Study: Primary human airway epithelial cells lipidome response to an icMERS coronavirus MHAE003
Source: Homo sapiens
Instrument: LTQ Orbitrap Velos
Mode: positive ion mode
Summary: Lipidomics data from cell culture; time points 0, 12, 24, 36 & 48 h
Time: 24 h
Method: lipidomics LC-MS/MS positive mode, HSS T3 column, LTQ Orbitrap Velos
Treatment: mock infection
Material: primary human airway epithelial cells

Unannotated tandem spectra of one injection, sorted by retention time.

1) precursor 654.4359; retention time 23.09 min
285.2663 : 23
309.3755 : 8
341.3972 : 100
542.6132 : 6
552.7803 : 8
553.5066 : 43
593.6772 : 8
594.7657 : 8
596.6318 : 13
598.4818 : 11
609.6093 : 48
636.0035 : 9
636.6450 : 22
637.5587 : 12

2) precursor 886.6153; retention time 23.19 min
283.3499 : 40
283.9562 : 5
587.5701 : 3
869.1895 : 12
869.8328 : 100
870.5573 : 4

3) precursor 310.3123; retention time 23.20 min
72.0781 : 20
97.1298 : 15
111.1458 : 20
142.1320 : 14
156.1788 : 26
170.1989 : 33
184.1874 : 50
198.2486 : 68
212.2307 : 100
213.1039 : 14
268.3330 : 39
279.3126 : 9
291.3220 : 8
292.3411 : 44

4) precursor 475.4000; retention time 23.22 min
209.1533 : 3
321.3573 : 13
363.3886 : 52
401.3266 : 3
403.4670 : 5
417.4786 : 3
419.2989 : 100
419.9536 : 6
456.5434 : 3
457.4815 : 20
460.5025 : 13

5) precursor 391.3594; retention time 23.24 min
119.1336 : 23
125.1495 : 30
133.1629 : 18
135.1241 : 13
149.1771 : 100
151.1981 : 65
167.1662 : 25
189.1994 : 14
191.2289 : 70
269.3136 : 21
279.2690 : 53
289.3602 : 12
306.2591 : 37
307.3359 : 33

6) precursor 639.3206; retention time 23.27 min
369.3441 : 11
433.3523 : 3
583.4605 : 29
611.5258 : 100
612.4689 : 3
621.4899 : 6

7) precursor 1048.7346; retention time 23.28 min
309.3185 : 56
310.0161 : 3
353.3075 : 9
397.4718 : 2
441.3993 : 6
485.4406 : 3
723.6958 : 4
943.8794 : 2
987.9561 : 3
1031.9011 : 100

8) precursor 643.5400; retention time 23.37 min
445.4646 : 7
460.5584 : 65
475.4785 : 6
490.5698 : 15
504.5898 : 20
530.6238 : 10
531.5892 : 100
557.5706 : 37
558.6215 : 12
569.5604 : 6
570.5756 : 12
587.5731 : 8
613.7320 : 12
615.7064 : 28

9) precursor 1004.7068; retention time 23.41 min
335.4095 : 4
353.3860 : 9
397.3948 : 3
441.4110 : 7
485.5303 : 3
679.5826 : 4
943.8795 : 3
986.6826 : 4
987.9039 : 100

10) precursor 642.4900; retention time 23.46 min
445.4562 : 14
488.5702 : 13
489.5238 : 96
490.5131 : 10
526.5968 : 12
530.5610 : 43
556.6148 : 25
557.5939 : 72
569.6218 : 100
586.5968 : 13
596.6247 : 8
612.7335 : 53
624.6417 : 28
627.6521 : 23

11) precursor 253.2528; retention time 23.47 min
139.1718 : 27
140.1621 : 22
141.8415 : 4
165.1329 : 15
166.1556 : 4
178.1104 : 33
179.1559 : 17
181.9714 : 9
195.1834 : 55
236.2879 : 100
237.0269 : 7

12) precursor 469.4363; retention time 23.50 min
347.3882 : 6
367.4440 : 5
395.4690 : 5
406.4335 : 7
409.4759 : 9
411.4504 : 17
412.7126 : 7
413.3972 : 15
423.5188 : 9
424.5046 : 11
437.5287 : 5
450.4917 : 18
451.4767 : 100
452.5276 : 26

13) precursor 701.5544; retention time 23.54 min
504.5749 : 6
586.8367 : 6
588.6533 : 15
589.6866 : 28
638.7977 : 8
640.4482 : 16
641.7203 : 31
642.6731 : 8
643.7017 : 100
665.6575 : 30
682.7177 : 7
683.7694 : 35
684.6650 : 23
692.9276 : 8

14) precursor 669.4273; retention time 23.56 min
171.1335 : 27
199.1966 : 36
475.5356 : 83
476.9317 : 21
517.8570 : 48
518.5894 : 28
610.6036 : 22
611.6293 : 22
613.4426 : 77
618.5317 : 18
639.5142 : 100
650.9495 : 18
651.6293 : 40
652.5625 : 21

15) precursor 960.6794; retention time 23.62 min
335.3916 : 4
353.4031 : 8
397.3548 : 2
441.4209 : 7
485.4750 : 3
529.4272 : 2
635.5491 : 3
855.9258 : 2
899.8611 : 3
943.0428 : 16
943.9034 : 100
944.8083 : 2

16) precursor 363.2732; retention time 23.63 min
109.1486 : 12
123.1001 : 19
135.1221 : 7
149.0679 : 10
159.1895 : 8
160.1339 : 6
163.1514 : 12
179.2010 : 7
207.2640 : 9
233.2705 : 6
247.2350 : 22
265.2735 : 14
307.2999 : 100
348.3976 : 34

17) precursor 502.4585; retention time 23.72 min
252.2831 : 4
364.1282 : 35
364.8697 : 9
391.1850 : 100
392.4568 : 4
457.4979 : 3
459.4942 : 4
485.5793 : 3

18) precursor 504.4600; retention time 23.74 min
141.9886 : 94
366.4185 : 41
393.4661 : 62
443.5307 : 100
485.5937 : 61

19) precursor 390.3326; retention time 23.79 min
140.1648 : 56
168.1343 : 21
222.2425 : 11
251.3091 : 76
277.2976 : 75
278.2978 : 14
306.2706 : 100
307.2090 : 19
334.3763 : 24
345.4243 : 19
348.3620 : 9
362.4131 : 10
372.4423 : 82
373.4212 : 22

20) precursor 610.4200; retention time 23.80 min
149.0448 : 4
221.0840 : 9
239.0946 : 6
281.0510 : 4
285.0097 : 5
291.1942 : 6
292.2020 : 100
299.0615 : 8
355.0698 : 45
376.2595 : 98
415.0363 : 5
484.2807 : 3
526.3642 : 16
610.4193 : 10

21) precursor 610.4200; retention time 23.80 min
281.2058 : 2
292.3480 : 31
355.2037 : 47
356.0712 : 3
369.3498 : 3
371.2362 : 3
376.4030 : 100
377.0931 : 10
484.4584 : 11
508.4973 : 9
526.5585 : 27
577.3004 : 3
592.6398 : 9
593.5292 : 3

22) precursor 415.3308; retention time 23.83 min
149.1960 : 5
217.2523 : 4
285.3500 : 5
289.3295 : 10
331.3567 : 6
339.8204 : 4
341.3833 : 5
342.4202 : 6
359.4211 : 100
399.6800 : 6

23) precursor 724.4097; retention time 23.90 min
611.4271 : 36
612.7393 : 27
625.8064 : 56
626.7997 : 30
637.5640 : 68
638.7148 : 28
663.6929 : 26
664.6990 : 24
665.6616 : 32
666.7222 : 26
689.7279 : 29
705.7831 : 57
706.7336 : 100
707.7466 : 49

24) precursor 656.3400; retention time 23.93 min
140.1432 : 47
376.2601 : 49
377.2621 : 100
397.0403 : 27
436.5177 : 33
471.7470 : 40
494.2127 : 29
501.8599 : 29
549.1064 : 36
579.7349 : 30
581.2239 : 42
583.5229 : 42
611.4249 : 100
639.2409 : 28

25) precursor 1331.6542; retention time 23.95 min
575.0627 : 31
659.2656 : 100
822.3577 : 47
996.7562 : 31
1013.5732 : 61
1016.0624 : 44
1026.8049 : 33
1055.7612 : 49
1148.4978 : 35
1233.1844 : 79
1270.4081 : 33
1290.0090 : 95
1297.2522 : 52
1298.9292 : 50

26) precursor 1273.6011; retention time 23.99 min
469.3815 : 2
525.3684 : 13
581.4116 : 39
637.5062 : 100
638.3559 : 2

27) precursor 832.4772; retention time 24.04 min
195.0993 : 38
196.1993 : 100
355.2382 : 42
513.9015 : 12
621.5177 : 11
647.7909 : 30
678.6920 : 12
719.6415 : 36
720.8441 : 41
738.2645 : 10
757.2712 : 10
796.7903 : 14
814.8458 : 57
815.7035 : 36

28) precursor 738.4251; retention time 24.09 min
446.2556 : 10
505.7010 : 13
606.8839 : 10
637.5537 : 62
638.7400 : 29
639.6271 : 100
664.6646 : 15
678.7831 : 12
680.7297 : 17
689.5959 : 19
693.7406 : 29
719.7452 : 10
720.9949 : 37
721.7336 : 26

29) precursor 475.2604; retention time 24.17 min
175.0156 : 2
269.0934 : 2
289.0623 : 37
307.0729 : 39
345.1250 : 97
363.1354 : 100
363.2781 : 2
401.1875 : 82
419.1979 : 84

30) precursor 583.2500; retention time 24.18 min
147.1169 : 3
239.0469 : 3
337.0237 : 12
338.0272 : 9
393.0861 : 21
394.0895 : 25
395.0920 : 6
469.1176 : 4
470.1210 : 12
471.1234 : 3
525.1804 : 14
526.1838 : 100
527.1864 : 30
583.2493 : 69
